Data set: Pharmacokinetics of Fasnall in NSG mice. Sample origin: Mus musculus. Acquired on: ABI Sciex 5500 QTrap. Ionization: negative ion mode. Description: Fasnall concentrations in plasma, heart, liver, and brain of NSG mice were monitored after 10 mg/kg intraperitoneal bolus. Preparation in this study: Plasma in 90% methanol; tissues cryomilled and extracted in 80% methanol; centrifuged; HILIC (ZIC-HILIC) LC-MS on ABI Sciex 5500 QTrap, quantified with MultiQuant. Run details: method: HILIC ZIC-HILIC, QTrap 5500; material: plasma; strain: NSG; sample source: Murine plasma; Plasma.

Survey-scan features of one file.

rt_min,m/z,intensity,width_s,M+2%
0.87,227.202,2.3e3,5,-
1.38,253.217,1.2e5,21,-
1.40,255.230,3.1e5,24,-
1.40,227.202,3.4e4,15,-
1.46,269.249,4.1e4,15,-
1.48,143.108,3.9e4,13,-
1.48,78.960,3.5e2,11,-
2.50,227.202,1.6e3,37,-
2.63,88.052,1.2e4,44,-
2.67,73.030,4.1e4,92,-
3.07,87.009,1.0e7,14,-
3.07,71.014,1.7e5,12,-
3.37,62.033,3.2e6,75,-
3.70,147.045,2.1e5,12,-
4.03,59.014,4.2e5,75,-
4.56,78.960,1.3e3,14,-
4.63,44.998,1.1e6,120,-
4.73,120.012,1.1e4,4,-
5.25,78.960,4.7e2,8,-
5.25,78.960,2.4e2,13,-
5.65,78.960,1.8e2,19,-
5.94,120.012,6.2e4,7,-
6.18,78.960,1.8e2,9,-
6.25,102.056,2.1e4,13,-
6.34,79.957,1.3e6,11,-
6.37,87.009,3.7e3,13,-
6.40,78.960,2.4e2,24,-
6.46,88.040,1.8e4,16,-
6.49,115.004,3.6e3,14,-
6.52,128.035,1.2e4,13,-
6.64,73.033,1.4e6,11,-
6.64,99.009,1.7e5,11,-
6.86,102.056,4.9e3,12,-
7.02,78.960,2.9e2,28,-
7.09,120.012,2.8e4,14,-
7.09,74.007,8.0e3,14,-
7.15,71.014,2.4e5,8,-
7.19,115.004,9.1e5,8,-
7.22,71.014,2.6e5,6,-
7.25,115.004,6.6e5,10,-
7.25,120.012,8.5e3,26,-
7.94,111.009,1.6e4,27,-
7.94,173.009,1.9e3,23,-
8.58,111.009,7.6e5,27,-
8.83,173.009,9.6e4,17,-
